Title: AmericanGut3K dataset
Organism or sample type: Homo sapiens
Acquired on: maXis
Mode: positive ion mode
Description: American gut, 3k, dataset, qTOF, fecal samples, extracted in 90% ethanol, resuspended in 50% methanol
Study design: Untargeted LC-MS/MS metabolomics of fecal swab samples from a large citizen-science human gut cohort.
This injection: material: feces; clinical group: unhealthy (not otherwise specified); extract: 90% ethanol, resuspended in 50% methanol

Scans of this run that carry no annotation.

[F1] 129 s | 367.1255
103.0403|0.043
106.0508|0.041
116.0679|0.034
119.0815|0.034
120.0756|0.048
148.1062|0.041
163.0396|0.043
164.1181|0.044
180.0244|0.047
189.0399|0.110
195.0139|0.043
196.0955|0.043
207.0536|0.290
225.1238|0.035
233.0646|0.109
234.0658|0.037
238.1045|0.034
241.1254|0.054
251.0809|0.252
255.1348|0.052
257.1255|0.052
277.0938|0.244
278.1007|0.041
278.9435|0.038
279.0952|0.048
281.1012|0.041
288.0536|0.044
315.9202|0.047
321.1208|1.000
322.1257|0.167
323.1237|0.065
324.1919|0.037
331.1636|0.044
348.1563|0.060
365.1398|0.068
365.2041|0.047

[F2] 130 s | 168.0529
84.9567|0.176
91.0183|0.036
100.9908|0.024
112.0130|0.034
113.0301|0.032
120.0243|0.037
121.0778|0.025
124.0955|0.028
125.9830|0.066
126.0435|0.064
133.0201|0.028
139.0490|0.150
144.0251|0.037
145.0115|0.024
149.0031|0.028
151.0246|0.019
162.0040|0.028
168.0523|1.000

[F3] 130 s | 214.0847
97.9901|0.056
125.9849|0.054
131.0778|0.064
135.0756|0.046
143.0733|0.050
143.1123|0.048
143.9986|0.040
153.0566|0.072
154.0602|0.227
155.0630|0.147
160.0728|0.050
167.0696|0.243
168.0777|1.000
168.9868|0.046
169.0815|0.359
170.0942|0.088
171.9662|0.048
194.9311|0.032
196.0708|0.074
199.1201|0.066
214.0835|0.811

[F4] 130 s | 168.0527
84.9584|0.306
117.0350|0.090
120.9725|0.031
122.0584|0.029
125.9839|0.030
126.0408|0.145
130.0431|0.041
133.0310|0.058
135.0481|0.121
139.0489|0.221
143.9874|0.068
145.0177|0.050
146.0412|0.045
148.0576|0.094
161.0067|0.043
168.0526|1.000

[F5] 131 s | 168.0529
84.9576|0.143
85.9579|0.029
102.9683|0.034
114.9655|0.023
117.0389|0.041
119.0004|0.028
120.9827|0.022
125.9812|0.069
126.0420|0.081
135.0508|0.079
136.0346|0.040
136.0783|0.040
139.0505|0.094
148.0570|0.074
155.0584|0.050
168.0518|1.000

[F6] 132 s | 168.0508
84.9557|0.049
85.9404|0.053
122.0376|0.068
125.9835|0.057
126.0365|0.038
132.9566|0.034
133.0154|0.061
139.0056|0.059
139.0487|0.080
143.9962|0.160
144.0403|0.070
144.9771|0.051
151.0887|0.055
155.0491|0.076
162.0029|0.044
163.0156|0.055
168.0546|1.000

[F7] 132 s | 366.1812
120.0763|0.200
153.0671|0.287
158.0904|0.160
160.0974|0.213
177.9331|0.173
179.0808|0.160
180.0996|0.180
185.0403|0.160
185.0979|0.187
187.0829|0.247
188.0655|0.200
189.0414|0.160
196.1353|0.200
198.0863|0.207
201.1028|0.153
225.1438|0.173
233.0627|0.153
249.9886|0.160
251.0812|0.193
258.1057|0.347
261.1231|0.280
263.0223|0.173
275.1252|0.180
278.0662|0.200
278.0919|0.327
298.7413|0.193
307.0790|0.213
321.1257|0.233
322.1266|0.187
323.1898|0.187
339.2247|0.340
347.1647|0.760
348.1815|0.213
349.1660|0.167
349.1961|0.207
366.1807|1.000

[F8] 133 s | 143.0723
97.9651|0.077
101.9462|0.062
115.0528|0.152
117.0649|0.083
127.9762|0.107
131.9718|0.051
143.0714|1.000

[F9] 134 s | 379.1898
89.0578|0.068
122.0504|0.052
124.0748|0.044
143.0723|0.046
170.0980|0.052
178.0466|0.058
194.1031|0.068
195.1155|0.044
199.1397|0.056
203.0009|0.040
204.0999|0.044
224.0287|0.072
236.9918|0.072
237.0607|0.074
237.9985|0.050
238.0996|0.042
263.1004|0.044
269.1006|0.064
269.9553|0.082
297.0307|0.040
299.0564|0.044
301.1091|0.052
304.1446|0.048
313.1436|0.072
331.8205|0.048
332.0619|0.050
335.1029|0.048
342.1251|0.052
349.1853|0.040
356.0059|0.062
361.1375|0.056
363.1423|0.058
364.1364|0.078
377.1475|0.040
377.1858|0.092
379.1939|1.000

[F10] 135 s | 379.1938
111.0260|0.037
136.0021|0.031
146.0835|0.048
165.0527|0.027
166.0839|0.038
168.9216|0.035
171.1491|0.037
209.0937|0.037
252.9837|0.028
255.9981|0.027
257.1468|0.030
260.1440|0.031
261.1207|0.059
262.1259|0.035
266.0605|0.031
282.1478|0.033
286.0753|0.031
286.1557|0.028
290.1278|0.041
292.9069|0.048
329.1476|0.027
331.2029|0.058
331.2297|0.044
359.2435|0.034
361.1439|0.076
362.0433|0.033
362.1201|0.038
363.1154|0.047
369.6789|0.030
370.1888|0.035
371.9042|0.028
372.4520|0.041
375.0342|0.038
377.1393|0.148
377.2003|0.061
379.1917|1.000

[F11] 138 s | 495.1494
97.0447|0.076
103.0152|0.068
193.8507|0.048
195.0357|0.072
195.0879|0.048
201.1186|0.052
217.0110|0.098
218.0847|0.074
224.9990|0.050
228.0856|0.060
232.9663|0.060
237.0538|0.052
270.1325|0.048
271.0352|0.048
278.0139|0.086
299.0788|0.046
312.1110|0.048
327.1368|0.054
346.0104|0.050
353.0700|0.068
354.1492|0.078
370.0574|0.052
375.1955|0.235
378.1520|0.100
383.8995|0.064
388.8344|0.064
406.2739|0.054
408.2209|0.070
457.2849|0.056
465.1799|0.052
467.1334|0.056
481.2904|0.050
485.5457|0.066
493.1374|0.062
493.1696|0.114
495.1483|1.000

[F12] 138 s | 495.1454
154.1015|0.041
165.0939|0.056
186.0822|0.047
189.0124|0.066
221.1064|0.045
241.0751|0.062
249.0477|0.045
251.1131|0.045
296.0932|0.043
300.0116|0.041
303.1793|0.083
309.1135|0.045
321.0204|0.045
322.8897|0.056
330.1286|0.043
334.1008|0.051
337.8754|0.041
348.1232|0.053
353.1989|0.056
374.0924|0.045
375.2005|0.213
398.0910|0.053
403.1950|0.053
407.2572|0.047
409.0684|0.049
415.1802|0.055
420.1376|0.064
425.1308|0.053
440.2330|0.062
449.2387|0.068
449.9565|0.056
476.1878|0.055
492.1059|0.049
493.1885|0.066
493.2454|0.109
495.1491|1.000

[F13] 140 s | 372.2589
89.0543|0.061
90.0612|0.065
103.0335|0.054
131.0685|0.063
133.0849|0.128
134.0934|0.094
139.0368|0.090
147.0636|0.058
162.0627|0.065
175.1198|0.076
177.1087|0.168
178.0640|0.085
190.1260|0.058
193.0581|0.058
195.1480|0.058
201.9212|0.065
213.9571|0.058
224.0328|0.074
233.0793|0.061
236.0204|0.056
255.0894|0.074
289.1207|0.065
295.0440|0.074
327.1977|0.590
328.1097|0.058
328.2055|0.282
334.0591|0.065
335.1252|0.119
337.1508|0.065
338.9943|0.074
351.1489|0.061
355.1897|0.076
356.1578|0.063
359.0023|0.058
360.0061|0.063
372.2542|1.000

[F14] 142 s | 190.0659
91.0183|0.049
123.0345|0.041
126.0430|0.109
128.0390|0.049
129.0792|0.034
131.0714|0.052
132.0413|0.046
134.0780|0.052
139.0512|0.109
145.0150|0.040
146.0370|0.038
146.0540|0.074
161.0613|0.131
162.0641|0.060
163.0266|0.027
164.0276|0.034
165.0104|0.052
165.0878|0.049
167.9741|0.029
168.0522|0.050
170.9682|0.025
172.1933|0.072
179.0283|0.049
190.0642|1.000

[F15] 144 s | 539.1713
160.0580|0.047
168.0597|0.041
190.0839|0.067
207.1132|0.044
223.0650|0.036
231.1101|0.076
244.0571|0.038
247.0809|0.052
258.1276|0.038
287.1350|0.038
305.1429|0.043
335.0314|0.050
336.0038|0.058
339.0977|0.046
349.0498|0.043
366.9845|0.036
371.1695|0.036
373.1945|0.038
378.1605|0.049
388.0432|0.067
392.2046|0.043
393.1689|0.047
396.9687|0.044
419.1305|0.036
419.2254|0.109
427.0127|0.040
430.1989|0.038
491.0888|0.038
495.6821|0.040
520.2336|0.038
523.1824|0.046
536.9155|0.040
537.0756|0.043
537.1505|0.163
537.2380|0.071
539.1754|1.000

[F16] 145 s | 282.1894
86.0311|0.105
89.0564|0.227
96.0404|0.061
108.0450|0.061
133.0543|0.064
133.0808|0.443
134.0885|0.143
145.0999|0.052
149.0639|0.061
165.9186|0.073
177.1104|0.306
191.1545|0.067
195.0353|0.082
195.1700|0.064
200.0207|0.073
207.1217|0.052
207.1481|0.061
218.9842|0.090
226.1902|0.070
237.1233|0.064
246.9158|0.090
255.1074|0.061
256.1348|0.073
261.0997|0.082
264.2423|0.070
265.1513|0.082
274.1469|0.093
278.1053|0.082
282.1861|1.000

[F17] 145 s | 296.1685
84.0705|0.105
86.0947|0.121
89.0586|0.365
103.0370|0.336
104.9223|0.063
108.0409|0.067
109.0896|0.162
127.0487|0.076
129.0544|0.070
131.0700|0.295
133.0827|0.079
135.0836|0.114
136.0644|0.102
137.0819|0.105
147.0621|0.273
149.1055|0.073
163.0976|0.083
178.0937|0.102
205.0028|0.083
230.9584|0.073
235.1100|0.079
242.1008|0.111
243.9036|0.105
250.0554|0.063
251.1437|0.108
253.1604|0.073
256.0842|0.108
272.0801|0.102
273.0122|0.092
276.1560|0.102
278.1038|0.105
279.0724|0.089
279.1454|0.365
280.1488|0.270
294.1372|0.133
296.1676|1.000

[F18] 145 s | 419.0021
79.0101|0.069
97.0607|0.072
123.0026|0.072
124.1106|0.092
124.9901|0.072
132.0777|0.080
133.0977|0.112
141.0997|0.086
163.0143|0.218
170.0499|0.075
182.9680|0.112
185.0918|0.117
195.0634|0.089
203.0807|0.083
215.0132|0.095
236.9702|0.100
238.9853|0.192
251.0819|0.075
252.1208|0.072
267.9990|0.100
277.1453|0.077
290.9894|0.075
292.0815|0.072
308.9962|0.069
314.1063|0.095
357.6826|0.115
371.2449|0.083
386.1306|0.072
389.1035|0.069
400.2070|0.072
401.2354|0.155
402.1938|0.100
403.0078|0.069
416.9913|0.069
417.3803|0.080
419.0066|1.000

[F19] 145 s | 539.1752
89.0597|0.037
132.9601|0.037
137.0556|0.037
140.0656|0.130
142.9343|0.036
159.0831|0.041
163.0194|0.034
170.0650|0.043
193.9831|0.034
213.1085|0.034
218.0384|0.040
239.0827|0.061
241.1176|0.041
249.9499|0.045
266.1179|0.034
271.9769|0.058
293.1073|0.038
303.1381|0.041
308.1667|0.041
322.0521|0.045
332.9275|0.053
342.0487|0.045
343.9290|0.042
360.6739|0.046
392.0191|0.034
406.9153|0.034
419.2271|0.105
420.2244|0.043
427.1607|0.042
437.2277|0.041
481.9728|0.043
492.4808|0.061
503.2161|0.061
505.5934|0.059
509.2850|0.037
539.1724|1.000

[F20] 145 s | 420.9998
97.0269|0.067
103.0377|0.070
105.0101|0.098
107.0454|0.065
133.0813|0.063
144.9977|0.074
162.0183|0.067
176.9353|0.065
179.0293|0.070
187.0625|0.093
192.0074|0.065
200.9963|0.161
219.1089|0.070
221.0158|0.093
221.0927|0.070
225.0877|0.102
233.1364|0.067
236.9970|0.074
237.0241|0.074
238.9827|0.153
239.9734|0.074
240.9541|0.067
260.9970|0.091
288.1381|0.072
289.1122|0.095
327.9908|0.142
328.9862|0.091
361.6537|0.086
402.2460|0.114
403.1646|0.112
403.2353|0.091
410.1720|0.067
417.9785|0.079
419.0040|0.507
419.2739|0.109
421.0014|1.000

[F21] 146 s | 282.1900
81.0290|0.236
89.0565|0.921
105.0439|0.394
121.0642|0.181
125.0836|0.173
133.0826|1.000
135.0787|0.181
136.0704|0.189
141.0028|0.252
143.1086|0.189
147.0046|0.260
147.0665|0.220
160.0786|0.142
164.0706|0.276
165.0439|0.268
177.1093|0.914
182.1192|0.213
187.0427|0.165
207.0099|0.228
208.0582|0.134
213.0406|0.134
215.0212|0.142
215.1732|0.142
217.0121|0.142
217.1256|0.165
223.1621|0.189
235.0553|0.165
237.0884|0.433
238.0350|0.346
239.1400|0.150
246.1283|0.126
253.1363|0.355
255.0074|0.197
265.1664|0.244
272.9611|0.189
280.2299|0.291

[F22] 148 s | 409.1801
407.1876|1.000
409.1814|0.940

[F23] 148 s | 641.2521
89.0573|0.129
133.0846|0.162
156.0098|0.111
177.1116|0.128
221.1363|0.041
271.0296|0.106
272.0340|0.029
283.1719|0.027
371.2251|1.000
372.2299|0.204

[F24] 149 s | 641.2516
89.0580|0.192
133.0846|0.266
134.0857|0.023
156.0089|0.105
177.1106|0.170
221.1359|0.022
271.0316|0.220
272.0402|0.021
293.0104|0.024
371.2264|1.000
372.2301|0.279

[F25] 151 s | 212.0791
97.9901|0.040
98.0288|0.058
98.9840|0.033
134.9692|0.080
138.0387|0.040
139.0479|0.294
145.0132|0.061
146.0980|0.033
148.0520|0.035
148.9984|0.040
149.0562|0.055
152.0556|0.041
152.1089|0.034
155.0752|0.074
161.0629|0.096
168.0501|0.055
183.0748|0.303
185.1042|0.033
190.0663|0.096
195.0344|0.038
195.1234|0.038
212.0787|1.000

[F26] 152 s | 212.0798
84.9575|0.182
117.0661|0.077
125.0681|0.100
126.0435|0.118
131.0267|0.062
143.9884|0.069
147.0350|0.090
151.0924|0.115
161.0650|0.041
174.0732|0.072
183.0754|0.105
183.1559|0.077
187.0022|0.082
189.0464|0.051
195.1086|0.108
207.0522|0.118
212.0784|1.000

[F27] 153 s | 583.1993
131.0817|0.057
133.0667|0.073
185.0681|0.053
189.1090|0.066
204.9883|0.059
211.0410|0.070
215.1413|0.064
226.9065|0.062
228.0334|0.070
241.1033|0.053
265.1432|0.066
271.0262|0.062
307.0283|0.055
310.8807|0.077
315.0312|0.062
315.2112|0.073
323.1245|0.053
348.0637|0.053
359.0758|0.064
370.2523|0.066
400.1513|0.075
430.0405|0.086
436.1445|0.064
439.7567|0.077
454.0519|0.077
463.2535|0.075
464.0544|0.073
464.2305|0.070
484.0334|0.057
493.5269|0.062
553.5538|0.059
558.0309|0.055
564.3134|0.064
565.2338|0.083
567.2797|0.114
583.2010|1.000

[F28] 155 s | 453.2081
393.2088|0.036
451.2135|1.000
453.2087|0.954

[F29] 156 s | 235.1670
105.0636|0.210
107.0836|0.432
119.0891|0.165
121.0982|0.182
124.0807|0.205
133.0972|0.222
136.1073|0.148
137.0662|0.250
145.0961|0.170
146.0375|0.153
147.0362|0.352
147.1041|0.165
148.1169|0.148
155.0638|0.227
160.0405|0.534
161.0649|0.193
161.1305|0.307
174.0698|0.176
175.1449|0.466
181.0949|0.222
182.0514|0.358
183.0759|0.312
184.0513|0.176
187.0743|0.210
191.0623|0.182
205.0139|0.511
207.0016|0.261
207.0314|0.193
207.0603|0.193
207.0945|0.199
212.0757|0.335
223.0182|0.170
231.0746|0.153
233.0408|0.170
233.0629|0.153
235.1658|1.000

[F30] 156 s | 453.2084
393.2082|0.091
451.2141|1.000
453.2105|0.193

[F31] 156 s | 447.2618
87.0415|0.088
89.0572|0.159
103.0369|0.353
104.0385|0.027
131.0687|0.051
133.0837|0.302
134.0866|0.031
147.0622|0.064
175.0901|0.027
177.1084|0.104
191.0901|0.045
207.1207|0.028
221.1343|0.036
235.1154|0.052
265.1591|0.025
279.1368|0.027
323.1669|0.024
383.2280|0.043
393.2073|0.094
411.2212|0.034
412.2263|0.024
429.2325|1.000
430.2359|0.188
431.2363|0.049
447.2627|0.134

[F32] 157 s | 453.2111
393.2075|0.108
394.2133|0.034
451.2143|1.000
453.2115|0.105

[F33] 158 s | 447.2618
87.0402|0.061
89.0569|0.312
103.0370|0.306
131.0686|0.059
133.0841|0.260
147.0627|0.083
175.0961|0.037
177.1113|0.160
191.0877|0.058
207.1207|0.051
221.1355|0.060
222.1416|0.024
235.1124|0.050
236.1179|0.022
279.1422|0.026
295.1871|0.024
323.1698|0.022
341.1786|0.032
383.2234|0.039
384.2264|0.030
386.2094|0.031
393.2091|0.130
411.2246|0.025
429.1707|0.027
429.2303|1.000
430.2347|0.190
447.2595|0.108

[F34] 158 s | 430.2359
87.0422|0.071
89.0576|0.387
103.0369|0.111
131.0686|0.021
133.0838|0.403
147.0611|0.026
175.0952|0.024
177.1102|0.257
178.1135|0.022
221.1371|0.068
235.1149|0.035
371.2213|0.028
415.2531|1.000
416.2547|0.111

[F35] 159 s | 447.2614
87.0416|0.066
89.0568|0.151
103.0364|0.237
110.0883|0.028
131.0680|0.085
133.0852|0.144
140.0693|0.026
147.0589|0.045
148.0645|0.029
163.0965|0.024
175.0960|0.044
176.1011|0.027
177.1113|0.221
191.0905|0.052
219.1245|0.045
221.1427|0.060
235.1150|0.123
239.1492|0.023
245.1149|0.024
279.1383|0.022
285.0684|0.027
297.1551|0.048
324.1755|0.031
325.1958|0.024
337.9290|0.023
371.2156|0.028
383.2307|0.030
387.2545|0.026
388.1021|0.030
393.2120|0.174
401.2191|0.030
411.2113|0.042
429.2315|1.000
430.2337|0.225
431.2383|0.045
447.2648|0.113

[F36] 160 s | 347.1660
79.0518|0.057
98.0583|0.057
109.0071|0.057
113.0589|0.077
137.0606|0.057
140.0888|0.054
143.0082|0.077
161.1068|0.080
165.0623|0.072
172.9183|0.062
175.0629|0.059
193.0459|0.077
198.0910|0.070
204.1073|0.062
213.1192|0.082
216.1403|0.059
222.1280|0.059
229.1290|0.077
229.1935|0.064
234.9433|0.072
235.1259|0.075
237.0427|0.088
243.0531|0.113
249.0819|0.062
274.0426|0.080
275.0529|0.059
275.1033|0.126
284.1628|0.067
290.1551|0.101
302.1049|0.064
313.1350|0.075
325.0642|0.090
328.1072|0.067
341.0203|0.064
345.1559|0.183
347.1669|1.000

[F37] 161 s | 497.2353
495.0937|0.026
495.2400|0.937
497.2359|1.000

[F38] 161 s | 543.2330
145.0155|0.066
174.0079|0.022
189.0081|0.021
189.0423|0.024
190.0454|0.046
200.1365|0.021
207.0543|0.070
233.0683|0.073
249.1231|0.044
251.0798|0.089
252.0841|0.021
259.0842|0.025
277.0910|0.079
303.1089|0.072
321.1203|0.041
325.1460|0.021
331.1809|0.036
361.0495|0.022
384.2068|0.026
409.1770|0.037
414.1242|0.021
421.1516|0.021
436.7229|0.024
444.0195|0.031
453.1966|0.075
455.1248|0.030
497.1673|0.035
497.2249|1.000
498.2275|0.215
499.2355|0.043
503.0966|0.021
523.2039|0.023
523.2687|0.054
524.2792|0.021
541.2883|0.173
543.2345|0.042

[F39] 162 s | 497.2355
437.2336|0.029
495.2402|1.000
497.2357|0.635

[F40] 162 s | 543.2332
119.0770|0.031
120.0387|0.032
163.0250|0.028
171.0305|0.035
186.8009|0.036
207.0555|0.085
212.0736|0.031
214.0726|0.031
215.1390|0.033
225.0597|0.039
233.0660|0.087
249.1399|0.038
251.0780|0.088
253.0867|0.029
255.0688|0.032
277.0959|0.114
299.0813|0.033
303.1146|0.061
321.1198|0.069
325.1606|0.031
347.1345|0.029
365.1541|0.043
399.1459|0.034
409.1649|0.090
420.1872|0.032
453.1926|0.060
497.1691|0.039
497.2249|1.000
498.2276|0.224
498.9961|0.029
499.2279|0.037
540.1843|0.033
540.2631|0.034
541.1832|0.035
541.2812|0.232
543.2276|0.115
